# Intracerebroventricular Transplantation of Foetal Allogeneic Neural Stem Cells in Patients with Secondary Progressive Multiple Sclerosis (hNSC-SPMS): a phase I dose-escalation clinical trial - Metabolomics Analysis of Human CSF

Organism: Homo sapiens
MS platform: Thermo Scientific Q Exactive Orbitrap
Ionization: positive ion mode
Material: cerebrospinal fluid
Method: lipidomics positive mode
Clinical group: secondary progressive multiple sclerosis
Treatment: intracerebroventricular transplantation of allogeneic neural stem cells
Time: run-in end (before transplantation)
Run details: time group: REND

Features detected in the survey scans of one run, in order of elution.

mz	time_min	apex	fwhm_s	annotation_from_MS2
283.0473	1.21	2.3e6	6
406.1378	1.21	2.0e6	5
283.0302	1.21	1.8e6	6
252.0171	1.21	1.7e6	6
192.0504	1.21	1.7e6	5
169.0345	1.21	1.7e6	6
207.0314	1.21	1.6e6	7
323.0765	1.21	1.4e6	6
434.1691	1.21	1.2e6	6
251.1490	1.21	1.2e6	6
338.1085	1.21	1.1e6	7
267.0896	1.21	1.1e6	7
324.0737	1.21	9.8e5	6
193.0710	1.21	7.2e5	5
271.0480	1.21	7.1e5	7
210.1017	1.21	7.1e5	6
359.1187	1.21	5.7e5	7
168.0548	1.21	5.2e5	5
420.1534	1.21	5.0e5	6
150.0443	1.21	4.7e5	5
250.0554	1.21	4.4e5	6
471.1018	1.21	4.3e5	5
393.1051	1.21	4.2e5	6
251.0365	1.21	4.0e5	7
174.0400	1.21	4.0e5	5
357.1394	1.21	3.9e5	7
213.0606	1.21	3.8e5	5
268.9779	1.21	3.7e5	6
191.0707	1.21	3.7e5	5
375.0931	1.21	3.6e5	5
171.0137	1.21	3.4e5	6
433.0753	1.21	3.3e5	6
179.8775	1.21	3.2e5	7
285.0095	1.21	3.1e5	7
286.0992	1.21	3.1e5	7
192.0911	1.21	3.0e5	5
230.9805	1.21	3.0e5	6
415.0867	1.21	2.9e5	6
408.1170	1.23	1.2e6	6
391.0907	1.23	9.2e5	7
359.0279	1.23	4.6e5	6
395.2763	1.25	5.3e5	7
184.0818	1.42	1.8e6	120
325.2346	1.49	5.9e5	5
405.1062	1.49	3.3e5	5
285.2421	1.49	3.0e5	5
371.1007	1.55	1.2e8	8
463.1299	1.55	1.1e8	6	C23H22F3N2O3S+
445.1194	1.55	6.3e7	6
480.1565	1.55	3.0e7	6
355.0694	1.55	2.6e7	8
485.1119	1.55	2.3e7	6
429.0882	1.55	7.3e6	6
501.0858	1.55	5.3e6	6
241.0739	1.55	3.2e6	6
521.1832	1.55	2.8e6	7
508.1880	1.55	2.6e6	7
467.1242	1.55	2.4e6	4
338.1085	1.55	1.6e6	8
375.0936	1.55	1.4e6	7
449.1128	1.55	1.1e6	5
494.1722	1.55	8.4e5	8
285.1173	1.55	8.1e5	10
462.1461	1.55	8.0e5	5
484.1507	1.55	6.7e5	5
373.0795	1.55	5.5e5	11
507.0950	1.55	4.9e5	5
147.0657	1.55	3.9e5	7
489.1451	1.55	3.3e5	6
242.0728	1.55	3.3e5	5
297.0821	1.57	1.1e8	8
223.0634	1.57	9.4e7	8
299.0614	1.57	5.0e7	8
281.0506	1.57	2.8e7	7
341.1083	1.57	2.0e7	10
225.0426	1.57	1.9e7	8
209.1022	1.57	1.6e7	8
224.0624	1.57	1.2e7	7
322.0773	1.57	1.1e7	7
225.0601	1.57	9.5e6	7
300.0607	1.57	9.2e6	8
149.0447	1.57	8.6e6	7
167.0553	1.57	7.9e6	7
283.1208	1.57	6.9e6	10
301.0580	1.57	6.6e6	8
227.0218	1.57	6.3e6	8
191.0916	1.57	5.8e6	7
190.0712	1.57	5.3e6	7
248.0586	1.57	5.2e6	8
282.0498	1.57	5.1e6	7
211.0814	1.57	4.7e6	10
283.0473	1.57	3.7e6	7
151.0240	1.57	3.6e6	8
250.0378	1.57	3.5e6	8
229.0012	1.57	3.3e6	7
251.1490	1.57	3.1e6	8
169.0345	1.57	2.8e6	8
207.0314	1.57	2.7e6	8
285.1001	1.57	2.7e6	10
283.0302	1.57	2.6e6	8
264.0899	1.57	2.5e6	8
226.0420	1.57	2.3e6	8
192.0504	1.57	2.2e6	8
323.0766	1.57	2.0e6	8
287.0794	1.57	1.8e6	10
252.0171	1.57	1.8e6	7
269.0688	1.57	1.4e6	8
210.1017	1.57	1.4e6	8
324.0738	1.57	1.3e6	8
193.0710	1.57	1.2e6	8
267.0895	1.57	1.2e6	10
289.0587	1.57	1.1e6	8
357.1395	1.57	9.5e5	7
253.1283	1.57	9.3e5	12
359.1188	1.57	9.3e5	10
150.0443	1.57	9.3e5	7
302.0569	1.57	8.7e5	8
228.0210	1.57	8.3e5	8
168.0548	1.57	8.1e5	8
284.1207	1.57	8.0e5	10
271.0480	1.57	7.7e5	8
266.9979	1.57	6.8e5	7
249.0572	1.57	6.5e5	8
179.8774	1.57	5.8e5	7
268.9780	1.57	5.6e5	8
174.0400	1.57	5.3e5	8
192.0910	1.57	5.2e5	7
213.0607	1.57	5.2e5	8
284.0290	1.57	5.1e5	8
266.0691	1.57	5.1e5	8
171.0138	1.57	5.1e5	8
285.0094	1.57	5.0e5	8
212.0806	1.57	4.7e5	8
267.0342	1.57	4.6e5	7
251.0366	1.57	4.2e5	8
343.0888	1.57	4.2e5	8
230.0004	1.57	4.1e5	10
208.0311	1.57	3.9e5	7
252.0346	1.57	3.7e5	7
152.0235	1.57	3.6e5	8
265.0888	1.57	3.6e5	7
153.0032	1.57	3.4e5	8
230.9980	1.57	3.3e5	7
133.0133	1.57	3.2e5	6
287.0964	1.57	3.0e5	10
288.0785	1.57	3.0e5	7
389.1111	1.59	4.3e7	6
406.1377	1.59	2.1e6	6
393.1051	1.59	4.8e5	8
471.1018	1.59	4.5e5	7
230.9805	1.59	3.0e5	10
408.1171	1.63	1.6e6	6
391.0903	1.63	1.3e6	5
355.2839	1.63	1.1e6	13
237.0790	1.63	1.0e6	5
359.0282	1.63	6.8e5	11
433.1375	1.63	5.3e5	7
420.1533	1.63	4.7e5	7
425.1089	1.63	4.6e5	4
395.2762	1.63	4.3e5	9
404.1270	1.63	4.1e5	4
671.1985	1.71	3.7e5	6
558.1338	1.73	1.1e6	5
630.1724	1.73	5.5e5	5
654.3307	1.79	1.8e6	5
637.3042	1.79	1.7e6	5
353.2661	1.79	9.6e5	5
313.2730	1.79	6.4e5	6
695.3571	1.79	5.8e5	4
536.1653	1.81	3.6e5	5
331.2835	1.81	3.1e5	5
371.1007	1.83	2.6e8	10
554.1752	1.83	1.9e8	5
355.0693	1.83	4.2e7	11
537.1488	1.83	4.1e7	5
519.1383	1.83	1.8e7	5
559.1307	1.83	1.3e7	6
595.2015	1.83	1.3e7	6
315.0926	1.83	4.0e6	5
575.1044	1.83	3.5e6	6
375.0928	1.83	2.9e6	9
582.2063	1.83	2.4e6	5
503.1069	1.83	2.3e6	5
568.1911	1.83	8.0e5	5
316.0921	1.83	7.9e5	5
268.9780	1.83	6.6e5	13
317.0890	1.83	5.1e5	6
341.0529	1.83	4.9e5	10
581.1140	1.83	3.7e5	7
359.0626	1.83	3.5e5	10
371.3008	1.83	3.4e5	10
125.1004	1.83	3.3e5	11
618.1007	1.85	1.0e6	5
165.0508	1.88	4.4e5	27
325.2349	1.88	3.6e5	12
405.1059	1.88	3.2e5	9
241.0738	1.90	3.2e6	11
226.0418	1.90	2.3e6	7
287.0793	1.90	1.5e6	12
228.0210	1.90	6.9e5	7
249.0575	1.90	6.3e5	7
266.0690	1.90	3.4e5	13
230.9805	1.90	3.1e5	7
463.1299	1.92	1.1e8	10	C23H22F3N2O3S+
297.0821	1.92	9.5e7	7
223.0633	1.92	8.5e7	11
445.1194	1.92	8.0e7	7
299.0614	1.92	4.0e7	7
281.0505	1.92	2.5e7	7
298.0818	1.92	2.1e7	7
485.1120	1.92	1.8e7	10
341.1082	1.92	1.8e7	9
225.0426	1.92	1.5e7	11
209.1022	1.92	1.4e7	9
299.0785	1.92	1.3e7	7
224.0626	1.92	1.1e7	11
429.0882	1.92	1.0e7	10
225.0601	1.92	8.9e6	11
322.0773	1.92	7.8e6	7
300.0605	1.92	7.3e6	7
149.0447	1.92	7.0e6	7
494.1721	1.92	6.6e6	6
167.0552	1.92	6.5e6	7
283.1208	1.92	6.4e6	12
191.0915	1.92	5.5e6	7
301.0579	1.92	5.1e6	7
227.0218	1.92	4.7e6	11
248.0586	1.92	4.2e6	11
282.0497	1.92	4.2e6	7
190.0712	1.92	3.9e6	7
501.0858	1.92	3.5e6	10
251.1490	1.92	3.2e6	9
283.0472	1.92	3.2e6	7
211.0814	1.92	3.1e6	9
250.0378	1.92	2.7e6	11
207.0319	1.92	2.5e6	12
229.0012	1.92	2.5e6	11
521.1830	1.92	2.4e6	7
151.0240	1.92	2.4e6	7
477.1458	1.92	2.4e6	5
467.1242	1.92	2.4e6	9
283.0301	1.92	2.2e6	7
264.0898	1.92	2.1e6	13
508.1884	1.92	2.0e6	7
169.0345	1.92	1.7e6	7
323.0765	1.92	1.7e6	7
338.1085	1.92	1.5e6	9
449.1138	1.92	1.4e6	7
192.0504	1.92	1.3e6	6
252.0171	1.92	1.2e6	11
210.1016	1.92	1.1e6	10
462.1462	1.92	1.1e6	7
269.0688	1.92	1.0e6	10
267.0895	1.92	9.9e5	12
324.0738	1.92	9.3e5	7
193.0709	1.92	9.1e5	7
357.1396	1.92	8.9e5	9
266.9977	1.92	7.8e5	12
302.0571	1.92	7.6e5	7
289.0585	1.92	7.2e5	12
168.0548	1.92	7.0e5	7
285.1173	1.92	6.6e5	12
150.0443	1.92	6.5e5	9
359.1191	1.92	6.3e5	12
271.0480	1.92	5.7e5	12
285.0092	1.92	5.0e5	13
192.0910	1.92	4.8e5	7
179.8773	1.92	4.8e5	7
489.1061	1.92	4.3e5	10
505.0853	1.92	4.1e5	13
242.0726	1.92	3.9e5	11
208.0312	1.92	3.8e5	11
284.0291	1.92	3.8e5	7
213.0607	1.92	3.5e5	9
174.0400	1.92	3.4e5	7
267.0342	1.92	3.3e5	9
285.0267	1.92	3.2e5	7
237.0789	1.94	1.6e6	11
540.1232	1.94	7.3e5	7
499.1277	1.94	4.7e5	5
704.1881	1.96	4.2e5	6
705.1908	1.96	3.1e5	5
706.1897	1.96	3.0e5	5
480.1566	1.98	3.9e7	9
505.1769	1.98	5.8e6	6
415.0361	1.98	3.1e6	6
507.0947	1.98	1.3e6	5
431.0676	1.98	1.1e6	7
359.0282	1.98	1.1e6	7
523.1847	1.98	9.5e5	10
447.0994	1.98	9.1e5	5
484.1514	1.98	9.1e5	9
545.1202	1.98	8.5e5	5
489.1453	1.98	7.4e5	10
341.0169	1.98	6.4e5	10
486.1447	1.98	6.2e5	4
547.2241	1.98	5.3e5	5
433.1376	1.98	4.6e5	6
391.0902	1.98	4.2e5	6
475.0938	1.98	3.5e5	5
487.1665	1.98	3.4e5	5
561.0962	1.98	3.1e5	6
403.1269	2.00	1.5e6	6
449.0788	2.00	3.8e5	12
425.1092	2.00	3.6e5	6
420.1530	2.00	3.2e5	6
690.1397	2.02	1.3e6	5
628.1940	2.06	1.4e8	5
669.2202	2.06	1.6e7	5
633.1492	2.06	6.4e6	5
611.1677	2.06	5.5e6	5
593.1572	2.06	4.1e6	5
649.1230	2.06	2.1e6	5
656.2253	2.06	1.1e6	5
577.1258	2.06	4.7e5	5
243.0709	2.06	3.2e5	6
642.2091	2.06	3.2e5	6
558.1353	2.08	1.5e6	6
654.3305	2.14	1.8e6	6
637.3039	2.14	1.7e6	5
614.1426	2.14	8.3e5	7
609.2174	2.14	5.9e5	4
695.3563	2.14	4.0e5	6
191.0700	2.14	3.0e5	5
371.1007	2.16	2.9e8	7
554.1753	2.16	2.3e8	7
537.1489	2.16	5.2e7	7
519.1384	2.16	2.4e7	6
595.2016	2.16	1.4e7	9
559.1308	2.16	1.3e7	10
568.1907	2.16	1.1e7	5
415.1268	2.16	5.9e6	15
315.0926	2.16	4.7e6	7
575.1045	2.16	3.6e6	9
503.1070	2.16	3.0e6	6
375.0930	2.16	2.8e6	9
582.2065	2.16	2.2e6	10
224.0669	2.16	1.3e6	13
316.0920	2.16	9.0e5	7
149.0232	2.16	8.4e5	13
147.0656	2.16	6.9e5	9
572.1846	2.16	4.0e5	5
581.1144	2.16	3.4e5	12
553.8151	2.16	2.9e5	9
317.0890	2.18	5.6e5	7
579.1025	2.18	3.9e5	9
536.1653	2.18	3.1e5	9
228.0211	2.18	3.0e5	7
523.0970	2.20	1.2e6	10
353.2661	2.20	1.1e6	7
635.1272	2.20	9.6e5	6
618.1007	2.20	8.8e5	6
313.2731	2.20	7.5e5	6
331.2836	2.20	5.0e5	6
583.1538	2.20	3.9e5	7
702.2125	2.24	2.3e7	5
743.2389	2.24	4.9e6	5
706.2108	2.24	2.1e6	5
707.1676	2.24	9.2e5	4
723.1422	2.24	4.0e5	4
494.1724	2.28	7.6e6	6
477.1460	2.28	3.4e6	5
237.0790	2.28	2.0e6	5
338.3413	2.28	1.7e6	9
540.1236	2.28	8.6e5	11
499.1279	2.28	6.7e5	5
449.1149	2.28	5.3e5	14
535.1993	2.28	3.5e5	5
688.1599	2.30	3.0e5	6
485.1121	2.32	6.7e6	6
507.0945	2.32	1.3e6	6
359.0281	2.32	1.1e6	7
326.9641	2.32	3.7e5	7
463.1300	2.34	3.8e7	7
480.1567	2.34	3.8e7	7
505.1770	2.34	9.6e6	7
429.0883	2.34	7.4e6	11
415.0361	2.34	3.5e6	7
642.2091	2.34	2.5e6	6
690.1395	2.34	2.1e6	11
523.1877	2.34	1.6e6	7
501.0858	2.34	1.0e6	6
547.2240	2.34	1.0e6	7
447.0992	2.34	1.0e6	7
489.1458	2.34	9.6e5	10
484.1508	2.34	7.8e5	7
467.1239	2.34	7.6e5	6
545.1201	2.34	6.8e5	6
486.1456	2.34	6.7e5	7
433.1375	2.34	6.4e5	7
341.0165	2.34	5.9e5	11
475.0943	2.34	5.1e5	7
487.1663	2.34	4.9e5	6
391.0903	2.34	4.6e5	7
401.0752	2.34	3.3e5	7
605.1776	2.34	3.2e5	7
561.0975	2.34	2.9e5	6
628.1939	2.39	1.6e8	6
669.2201	2.39	1.8e7	7
633.1491	2.39	7.4e6	6
